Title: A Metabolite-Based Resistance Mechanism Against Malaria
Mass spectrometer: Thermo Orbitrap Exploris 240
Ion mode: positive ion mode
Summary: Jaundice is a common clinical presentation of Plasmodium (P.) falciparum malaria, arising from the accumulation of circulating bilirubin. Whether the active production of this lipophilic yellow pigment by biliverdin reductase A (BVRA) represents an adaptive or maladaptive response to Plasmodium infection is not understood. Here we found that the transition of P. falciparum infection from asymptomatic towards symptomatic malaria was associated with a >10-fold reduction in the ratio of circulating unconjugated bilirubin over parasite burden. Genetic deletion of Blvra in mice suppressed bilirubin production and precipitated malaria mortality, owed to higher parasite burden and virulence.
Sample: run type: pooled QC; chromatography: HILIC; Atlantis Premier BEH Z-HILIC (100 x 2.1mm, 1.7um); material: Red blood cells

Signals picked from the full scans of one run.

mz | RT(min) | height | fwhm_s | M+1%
195.1225 | 9.32 | 2.7e5 | 42 | -
375.3211 | 9.35 | 1.2e5 | 29 | 23
194.1172 | 9.40 | 3.8e5 | 20 | -
100.1118 | 9.42 | 1.6e5 | 43 | -
226.9511 | 9.42 | 7.5e4 | 15 | -
184.9852 | 9.43 | 4.6e5 | 36 | -
228.1954 | 9.43 | 8.2e4 | 57 | 18
385.1282 | 9.43 | 7.0e4 | 9 | -
118.1224 | 9.43 | 6.9e4 | 60 | -
102.1275 | 9.48 | 2.7e5 | 17 | -
113.1071 | 9.49 | 4.8e5 | 20 | -
508.0021 | 9.49 | 6.9e4 | 11 | -
240.1802 | 9.51 | 1.3e5 | 55 | -
203.2227 | 9.51 | 1.2e5 | 8 | -
247.1082 | 9.51 | 1.0e5 | 5 | -
157.1333 | 9.51 | 1.0e5 | 61 | -
88.0754 | 9.52 | 2.8e5 | 34 | -
284.2063 | 9.52 | 1.3e5 | 56 | -
210.1961 | 9.54 | 1.0e5 | 60 | -
125.9860 | 9.54 | 6.8e4 | 57 | -
118.0860 | 9.55 | 4.4e5 | 38 | -
74.0977 | 9.55 | 1.3e5 | 12 | -
268.1037 | 9.55 | 1.2e5 | 226 | -
543.1495 | 9.55 | 8.3e4 | 6 | -
64.0156 | 9.57 | 2.8e5 | 11 | -
298.1539 | 9.57 | 1.1e5 | 4 | -
151.0962 | 9.57 | 6.8e4 | 68 | -
759.2657 | 9.58 | 6.2e5 | 6 | 28
521.1675 | 9.58 | 6.1e5 | 6 | 21
299.0432 | 9.58 | 3.7e5 | 7 | -
537.1414 | 9.58 | 3.3e5 | 5 | -
302.1139 | 9.58 | 2.6e5 | 8 | -
555.1051 | 9.58 | 2.0e5 | 5 | -
90.0911 | 9.58 | 1.4e5 | 62 | -
629.2255 | 9.60 | 2.3e5 | 3 | -
298.1616 | 9.60 | 1.8e5 | 5 | -
129.1020 | 9.60 | 1.7e5 | 60 | -
370.1749 | 9.60 | 1.3e5 | 4 | -
616.1754 | 9.60 | 1.1e5 | 59 | -
262.0866 | 9.60 | 1.1e5 | 4 | -
114.0659 | 9.62 | 6.0e5 | 31 | -
172.0667 | 9.62 | 4.5e5 | 10 | -
132.1016 | 9.62 | 4.3e5 | 59 | -
521.2408 | 9.62 | 2.4e5 | 16 | -
123.0551 | 9.62 | 2.0e5 | 49 | -
775.2394 | 9.62 | 1.9e5 | 4 | -
865.8197 | 9.62 | 1.6e5 | 4 | -
126.0547 | 9.62 | 7.9e4 | 70 | -
265.1017 | 9.63 | 5.2e5 | 15 | -
410.1649 | 9.63 | 3.8e5 | 10 | -
81.9209 | 9.63 | 3.3e5 | 14 | -
239.0884 | 9.63 | 2.4e5 | 4 | -
76.0391 | 9.63 | 1.4e5 | 31 | -
867.3236 | 9.63 | 1.2e5 | 4 | -
864.3199 | 9.65 | 5.9e5 | 6 | 74
477.2217 | 9.65 | 5.8e5 | 11 | -
239.2032 | 9.65 | 2.2e5 | 12 | -
74.0598 | 9.65 | 1.3e5 | 5 | -
480.2120 | 9.66 | 3.0e5 | 12 | -
239.0849 | 9.68 | 6.4e5 | 6 | -
845.8431 | 9.68 | 5.4e5 | 10 | 89
537.1153 | 9.68 | 2.5e5 | 12 | -
60.0274 | 9.68 | 1.1e5 | 6 | -
99.0909 | 9.69 | 4.9e5 | 10 | -
768.2124 | 9.69 | 4.7e5 | 8 | -
541.1136 | 9.69 | 2.5e5 | 10 | -
759.3385 | 9.69 | 1.7e5 | 13 | -
543.1123 | 9.69 | 1.4e5 | 12 | -
481.1951 | 9.71 | 3.2e5 | 6 | -
119.3018 | 9.71 | 3.0e5 | 9 | -
292.0167 | 9.71 | 2.7e5 | 6 | -
99.0897 | 9.71 | 2.6e5 | 10 | -
221.0949 | 9.71 | 2.1e5 | 8 | -
312.1946 | 9.72 | 5.1e5 | 16 | -
853.8296 | 9.72 | 4.9e5 | 9 | 97
760.3596 | 9.72 | 4.1e5 | 14 | 52
295.0249 | 9.72 | 3.6e5 | 15 | -
237.0901 | 9.72 | 2.9e5 | 7 | -
79.5899 | 9.72 | 1.6e5 | 6 | -
518.1598 | 9.72 | 1.4e5 | 15 | -
81.9765 | 9.72 | 1.1e5 | 10 | -
477.2325 | 9.74 | 5.1e5 | 9 | -
503.1999 | 9.74 | 5.0e5 | 11 | -
286.1590 | 9.74 | 3.1e5 | 15 | -
734.7789 | 9.76 | 4.1e5 | 9 | 90
539.1169 | 9.76 | 3.7e5 | 14 | -
152.0365 | 9.76 | 3.5e5 | 9 | -
775.2141 | 9.76 | 1.8e5 | 11 | -
258.1093 | 9.77 | 4.6e5 | 11 | -
239.1263 | 9.77 | 3.7e5 | 3 | -
865.3189 | 9.77 | 2.6e5 | 12 | 98
247.1283 | 9.79 | 2.3e5 | 7 | -
502.1849 | 9.79 | 1.7e5 | 4 | -
302.1138 | 9.79 | 1.5e5 | 5 | -
284.1462 | 9.80 | 6.5e5 | 7 | -
759.2653 | 9.80 | 3.2e5 | 4 | -
88.0754 | 9.80 | 2.8e5 | 12 | -
194.1171 | 9.80 | 2.5e5 | 6 | -
261.1305 | 9.80 | 9.4e4 | 7 | -
133.1333 | 9.80 | 9.3e4 | 8 | -
126.0547 | 9.80 | 8.6e4 | 17 | -
147.0761 | 9.82 | 5.9e5 | 3 | -
184.9852 | 9.82 | 4.9e5 | 31 | -
115.1227 | 9.82 | 4.3e5 | 5 | 10
283.0692 | 9.82 | 3.6e5 | 7 | 10
102.1275 | 9.82 | 3.2e5 | 8 | -
285.1386 | 9.82 | 3.1e5 | 18 | -
521.1672 | 9.82 | 2.7e5 | 5 | -
299.0432 | 9.82 | 2.1e5 | 5 | -
76.0391 | 9.82 | 2.0e5 | 6 | -
537.1416 | 9.82 | 1.6e5 | 4 | -
298.1538 | 9.82 | 1.1e5 | 5 | -
280.1872 | 9.82 | 1.1e5 | 9 | -
217.1043 | 9.82 | 1.0e5 | 56 | -
112.0948 | 9.82 | 9.1e4 | 121 | -
262.0865 | 9.82 | 8.5e4 | 3 | -
438.3781 | 9.82 | 8.2e4 | 170 | -
162.0758 | 9.82 | 7.4e4 | 77 | -
64.0156 | 9.83 | 2.5e5 | 7 | -
130.1587 | 9.83 | 2.3e5 | 6 | -
129.1019 | 9.83 | 2.3e5 | 5 | -
132.0765 | 9.83 | 1.5e5 | 7 | -
274.0917 | 9.83 | 8.7e4 | 12 | -
144.1381 | 9.83 | 8.5e4 | 155 | -
406.1312 | 9.85 | 9.7e4 | 7 | -
113.1071 | 9.86 | 5.5e5 | 24 | 7
100.1118 | 9.86 | 1.7e5 | 18 | -
116.1068 | 9.86 | 1.1e5 | 238 | -
616.1754 | 9.86 | 7.3e4 | 77 | -
118.0860 | 9.88 | 5.1e5 | 12 | -
115.1227 | 9.88 | 4.5e5 | 6 | -
184.1805 | 9.88 | 2.7e5 | 32 | -
129.1020 | 9.88 | 2.1e5 | 45 | -
114.0911 | 9.88 | 1.5e5 | 198 | -
256.1752 | 9.88 | 1.3e5 | 334 | -
69.0446 | 9.89 | 8.6e4 | 152 | -
154.1336 | 9.91 | 3.2e5 | 7 | 9
203.2226 | 9.91 | 2.2e5 | 28 | -
368.2191 | 9.91 | 7.1e4 | 8 | 31
148.0794 | 9.93 | 4.3e5 | 4 | -
194.1172 | 9.93 | 4.3e5 | 10 | -
210.1961 | 9.93 | 1.0e5 | 122 | -
312.1907 | 9.93 | 8.0e4 | 6 | -
199.1205 | 9.94 | 1.9e5 | 14 | -
191.0400 | 9.96 | 5.4e5 | 11 | -
207.0139 | 9.97 | 1.8e5 | 14 | -
147.0721 | 9.97 | 1.6e5 | 5 | -
359.0907 | 9.97 | 1.2e5 | 12 | -
162.1122 | 9.97 | 1.1e5 | 18 | -
472.2392 | 9.97 | 9.4e4 | 10 | 19
305.3027 | 9.99 | 2.2e5 | 315 | -
252.1438 | 9.99 | 1.9e5 | 12 | 12
147.0726 | 9.99 | 1.7e5 | 10 | -
198.1294 | 9.99 | 9.4e4 | 9 | -
262.1281 | 9.99 | 8.4e4 | 7 | -
306.9389 | 9.99 | 7.0e4 | 10 | -
250.0948 | 10.00 | 4.3e5 | 9 | 14
234.1209 | 10.00 | 2.8e5 | 10 | 10
385.1745 | 10.00 | 2.5e5 | 8 | 15
346.0564 | 10.00 | 1.3e5 | 10 | -
132.1016 | 10.02 | 3.4e5 | 4 | -
225.1263 | 10.02 | 2.7e5 | 13 | 9
101.0707 | 10.02 | 2.3e5 | 8 | -
315.1270 | 10.02 | 1.9e5 | 8 | -
151.0475 | 10.02 | 1.9e5 | 7 | -
492.1254 | 10.02 | 1.8e5 | 6 | 14
152.0315 | 10.02 | 1.6e5 | 8 | -
514.1070 | 10.02 | 1.4e5 | 8 | 16
349.0646 | 10.02 | 1.2e5 | 10 | -
290.9651 | 10.02 | 1.1e5 | 11 | -
293.0838 | 10.02 | 7.7e4 | 8 | -
331.0919 | 10.02 | 7.7e4 | 10 | -
191.1135 | 10.02 | 7.4e4 | 9 | -
495.1334 | 10.03 | 1.1e5 | 8 | -
337.1088 | 10.03 | 9.7e4 | 9 | -
167.0214 | 10.03 | 9.3e4 | 8 | -
477.1608 | 10.03 | 9.2e4 | 7 | -
293.1451 | 10.03 | 8.0e4 | 6 | -
247.1083 | 10.05 | 2.2e5 | 14 | -
147.0799 | 10.05 | 2.1e5 | 9 | -
147.0731 | 10.05 | 1.7e5 | 5 | -
371.0465 | 10.05 | 1.3e5 | 11 | -
244.0222 | 10.05 | 8.0e4 | 13 | -
198.1185 | 10.05 | 8.0e4 | 5 | -
245.9929 | 10.06 | 1.3e5 | 11 | -
194.1172 | 10.09 | 4.0e5 | 10 | -
64.0156 | 10.11 | 1.8e5 | 5 | -
97.0758 | 10.11 | 8.7e4 | 296 | -
102.1275 | 10.16 | 2.6e5 | 6 | -
87.0550 | 10.17 | 1.6e5 | 5 | -
191.1387 | 10.19 | 9.8e4 | 11 | -
106.0496 | 10.20 | 4.0e5 | 3 | -
88.0755 | 10.20 | 2.4e5 | 23 | -
103.1227 | 10.22 | 7.8e4 | 84 | -
118.0860 | 10.23 | 5.1e5 | 19 | -
194.1172 | 10.23 | 4.8e5 | 14 | -
177.0243 | 10.23 | 4.4e5 | 8 | 5
87.0550 | 10.23 | 2.6e5 | 6 | -
192.9982 | 10.23 | 1.7e5 | 8 | -
284.1060 | 10.23 | 1.5e5 | 6 | -
331.0595 | 10.23 | 1.2e5 | 6 | -
321.0333 | 10.23 | 1.0e5 | 6 | -
343.0152 | 10.23 | 1.0e5 | 6 | -
303.0606 | 10.23 | 7.6e4 | 6 | -
263.0821 | 10.25 | 6.3e5 | 5 | 9
247.1082 | 10.25 | 2.8e5 | 5 | -
167.1540 | 10.25 | 1.7e5 | 256 | -
154.1336 | 10.25 | 1.5e5 | 7 | -
155.0424 | 10.25 | 1.4e5 | 5 | -
171.0163 | 10.25 | 9.7e4 | 5 | -
252.1437 | 10.25 | 9.0e4 | 7 | -
199.1205 | 10.25 | 8.7e4 | 7 | -
434.1266 | 10.25 | 7.3e4 | 4 | -
88.0391 | 10.25 | 7.2e4 | 9 | -
700.8604 | 10.25 | 7.0e4 | 14 | 75
114.0660 | 10.28 | 3.9e5 | 85 | -
60.0442 | 10.28 | 1.4e5 | 21 | -
110.0567 | 10.28 | 1.4e5 | 7 | -
113.1071 | 10.29 | 4.4e5 | 5 | -
494.8106 | 10.29 | 2.0e5 | 4 | -
303.8832 | 10.29 | 8.9e4 | 4 | -
393.3383 | 10.29 | 7.5e4 | 5 | -
470.8108 | 10.29 | 7.4e4 | 4 | -
184.1805 | 10.36 | 2.5e5 | 147 | -
203.2227 | 10.36 | 1.4e5 | 6 | -
220.1053 | 10.39 | 4.2e5 | 7 | 9
236.0792 | 10.39 | 3.2e5 | 7 | -
113.1071 | 10.40 | 4.5e5 | 84 | -
64.0156 | 10.40 | 2.0e5 | 96 | -
245.1128 | 10.40 | 1.1e5 | 10 | 11
143.1540 | 10.42 | 1.3e5 | 153 | -
115.1227 | 10.43 | 4.5e5 | 45 | -
255.1006 | 10.45 | 6.4e5 | 8 | -
182.1648 | 10.45 | 2.0e5 | 146 | -
157.1333 | 10.45 | 1.1e5 | 220 | -
130.1588 | 10.47 | 2.9e5 | 56 | -
494.8109 | 10.47 | 8.8e4 | 6 | -
247.0574 | 10.51 | 9.7e4 | 6 | -
384.1872 | 10.56 | 1.1e5 | 8 | 20
220.1052 | 10.57 | 9.2e4 | 4 | -
593.3443 | 10.57 | 6.8e4 | 18 | 26
236.0791 | 10.59 | 1.1e5 | 6 | -
102.1275 | 10.62 | 2.7e5 | 87 | -
365.1047 | 10.62 | 7.3e4 | 8 | -
323.1444 | 10.63 | 3.5e5 | 8 | 12
100.1118 | 10.63 | 1.7e5 | 97 | -
230.1132 | 10.65 | 6.2e5 | 8 | 10
344.0906 | 10.65 | 1.1e5 | 8 | 16
220.1054 | 10.68 | 8.6e4 | 5 | -
195.0795 | 10.73 | 6.4e5 | 8 | 7
393.3386 | 10.73 | 6.9e4 | 6 | -
314.0842 | 10.76 | 1.3e5 | 7 | 15
274.0918 | 10.78 | 4.8e5 | 7 | 13
292.1023 | 10.78 | 1.1e5 | 7 | -
146.1650 | 10.82 | 2.4e5 | 7 | -
198.0846 | 10.84 | 1.8e5 | 8 | -
159.0762 | 10.85 | 2.4e5 | 7 | 5
112.0867 | 10.88 | 1.6e5 | 13 | -
348.0698 | 10.90 | 4.1e5 | 19 | 13
194.1172 | 10.93 | 4.0e5 | 24 | -
203.1499 | 10.95 | 4.6e5 | 8 | 8
88.0755 | 10.95 | 2.4e5 | 96 | -
374.3008 | 10.96 | 1.2e5 | 16 | 27
118.0860 | 10.98 | 4.9e5 | 44 | -
495.0775 | 10.98 | 9.4e4 | 7 | -
290.1342 | 10.99 | 5.7e5 | 6 | 13
218.1244 | 10.99 | 1.2e5 | 6 | -
147.0762 | 10.99 | 1.1e5 | 6 | -
361.0588 | 10.99 | 9.0e4 | 6 | -
154.1336 | 10.99 | 7.3e4 | 8 | -
312.1161 | 10.99 | 7.2e4 | 6 | -
252.1439 | 10.99 | 6.8e4 | 10 | -
84.0442 | 11.01 | 4.5e5 | 6 | -
192.0240 | 11.01 | 3.0e5 | 10 | -
102.0547 | 11.01 | 3.0e5 | 6 | -
263.0823 | 11.01 | 2.5e5 | 4 | -
351.0327 | 11.01 | 2.0e5 | 6 | 11
333.0600 | 11.01 | 1.5e5 | 6 | -
373.0146 | 11.01 | 1.2e5 | 6 | -
277.0615 | 11.01 | 1.2e5 | 4 | -
132.0765 | 11.01 | 1.0e5 | 7 | -
207.9979 | 11.01 | 9.5e4 | 10 | -
247.1083 | 11.01 | 8.9e4 | 5 | -
351.1579 | 11.01 | 8.3e4 | 6 | -
227.0336 | 11.01 | 7.6e4 | 12 | -
245.0063 | 11.01 | 7.2e4 | 8 | -
233.1604 | 11.02 | 1.2e5 | 6 | -
194.1172 | 11.04 | 4.2e5 | 37 | -
216.2067 | 11.07 | 7.9e4 | 11 | -
397.2050 | 11.07 | 7.1e4 | 7 | -
216.0628 | 11.12 | 5.8e5 | 7 | 6
238.0448 | 11.12 | 1.0e5 | 8 | -
115.1227 | 11.13 | 3.9e5 | 25 | -
130.1588 | 11.15 | 2.8e5 | 272 | -
170.1649 | 11.19 | 8.3e4 | 11 | -
890.7052 | 11.19 | 7.6e4 | 6 | -
369.0754 | 11.29 | 8.5e4 | 7 | -
392.1514 | 11.29 | 7.2e4 | 5 | -
146.1649 | 11.30 | 1.0e5 | 16 | -
841.3335 | 11.30 | 7.0e4 | 6 | -
375.3211 | 11.33 | 1.9e5 | 98 | 27
74.0976 | 11.33 | 1.1e5 | 17 | -
287.2437 | 11.35 | 3.2e5 | 8 | 15
346.0464 | 11.35 | 1.8e5 | 8 | 10
615.1736 | 11.35 | 9.3e4 | 6 | -
309.0883 | 11.35 | 7.1e4 | 7 | -
352.0544 | 11.36 | 9.6e4 | 10 | -
309.1288 | 11.49 | 1.4e5 | 7 | 14
252.1074 | 11.50 | 1.1e5 | 7 | -
890.5862 | 11.50 | 7.4e4 | 6 | -
156.1492 | 11.53 | 1.6e5 | 12 | -
457.1678 | 11.55 | 3.7e5 | 9 | 18
179.6296 | 11.55 | 7.5e4 | 5 | -
474.1028 | 11.59 | 2.1e5 | 6 | 21
841.2216 | 11.59 | 1.2e5 | 7 | 112
841.4446 | 11.61 | 7.9e4 | 6 | -
185.6297 | 11.67 | 1.7e5 | 6 | 13
207.1549 | 11.67 | 1.1e5 | 20 | -
797.1055 | 11.67 | 6.8e4 | 4 | -
115.1227 | 11.70 | 3.7e5 | 20 | -
240.1802 | 11.70 | 1.7e5 | 150 | -
841.6672 | 11.70 | 7.6e4 | 8 | -
411.2959 | 11.72 | 9.8e4 | 23 | 26
393.3385 | 11.73 | 7.5e4 | 38 | -
494.8107 | 11.75 | 2.8e5 | 4 | -
303.8832 | 11.75 | 1.8e5 | 5 | -
470.8108 | 11.75 | 9.1e4 | 5 | -
158.9610 | 11.75 | 7.7e4 | 5 | -
446.2599 | 11.76 | 1.1e5 | 8 | -
284.2063 | 11.78 | 1.4e5 | 308 | -
841.6104 | 11.78 | 1.1e5 | 12 | -
223.6337 | 11.78 | 7.4e4 | 8 | -
114.0659 | 11.80 | 3.3e5 | 13 | -
457.1746 | 11.80 | 7.7e4 | 15 | -
125.0707 | 11.80 | 7.4e4 | 326 | -
890.4680 | 11.80 | 7.2e4 | 13 | -
115.1227 | 11.81 | 3.5e5 | 9 | -
841.3326 | 11.81 | 1.8e5 | 6 | -
797.2113 | 11.81 | 1.4e5 | 8 | -
344.2274 | 11.81 | 7.6e4 | 309 | -
306.0926 | 11.81 | 7.4e4 | 6 | -
387.0095 | 11.83 | 1.6e5 | 17 | 15
503.1795 | 11.83 | 1.2e5 | 14 | 31
490.2496 | 11.83 | 9.0e4 | 6 | -
358.2462 | 11.84 | 3.2e5 | 13 | -
292.0957 | 11.84 | 9.3e4 | 5 | -
137.0455 | 11.86 | 5.6e5 | 16 | 7
697.0999 | 11.86 | 4.5e5 | 11 | 22
357.2343 | 11.86 | 2.1e5 | 11 | -
428.2858 | 11.86 | 1.8e5 | 9 | 26
890.8222 | 11.86 | 1.8e5 | 7 | -
841.1657 | 11.86 | 1.7e5 | 5 | -
890.7630 | 11.86 | 1.7e5 | 6 | -
797.0529 | 11.86 | 1.7e5 | 5 | -
719.0819 | 11.86 | 1.7e5 | 12 | 21
797.0006 | 11.86 | 1.6e5 | 12 | -
890.6457 | 11.86 | 1.4e5 | 7 | -
890.9408 | 11.86 | 1.4e5 | 6 | -
393.0175 | 11.86 | 1.4e5 | 17 | -
890.5863 | 11.86 | 1.3e5 | 6 | -
179.6268 | 11.86 | 1.2e5 | 11 | -
350.0508 | 11.86 | 1.1e5 | 15 | -
797.1582 | 11.86 | 1.1e5 | 10 | -
796.9470 | 11.86 | 9.4e4 | 7 | -
303.0674 | 11.86 | 8.2e4 | 6 | -
357.2301 | 11.86 | 7.1e4 | 10 | -
199.6414 | 11.86 | 7.1e4 | 14 | -
194.1172 | 11.87 | 4.1e5 | 12 | -
841.4445 | 11.87 | 2.7e5 | 6 | -
428.0271 | 11.87 | 7.6e4 | 18 | -
796.7880 | 11.87 | 7.3e4 | 9 | -
90.0911 | 11.89 | 1.1e5 | 351 | -
138.0579 | 11.89 | 1.0e5 | 8 | -
432.0559 | 11.89 | 7.6e4 | 6 | -
180.1316 | 11.89 | 6.9e4 | 6 | -
482.0909 | 11.90 | 2.3e5 | 9 | -
273.9878 | 11.90 | 2.0e5 | 6 | -
232.9613 | 11.90 | 2.0e5 | 6 | -
494.8106 | 11.90 | 1.3e5 | 5 | -
448.9790 | 11.92 | 7.3e4 | 14 | -
115.1227 | 11.93 | 3.4e5 | 72 | -
205.0815 | 11.95 | 8.6e4 | 6 | -
336.1396 | 11.96 | 1.9e5 | 7 | 16
249.1077 | 11.99 | 2.3e5 | 6 | 11
890.7051 | 11.99 | 1.3e5 | 21 | -
797.2636 | 11.99 | 7.8e4 | 5 | -
796.8951 | 12.01 | 8.5e4 | 6 | -
619.0181 | 12.07 | 1.2e5 | 31 | 118
175.1438 | 12.09 | 4.1e5 | 6 | 9
504.1231 | 12.09 | 1.5e5 | 8 | 21
157.0735 | 12.09 | 1.0e5 | 7 | -
161.0932 | 12.09 | 9.9e4 | 7 | -
194.1172 | 12.10 | 3.7e5 | 28 | -
110.0711 | 12.10 | 2.7e5 | 8 | -
178.0584 | 12.10 | 2.3e5 | 8 | -
115.0878 | 12.10 | 1.9e5 | 7 | -
274.1030 | 12.10 | 1.0e5 | 7 | -
258.0015 | 12.12 | 1.7e5 | 10 | -
111.0551 | 12.12 | 1.0e5 | 15 | -
259.9970 | 12.12 | 7.2e4 | 9 | -
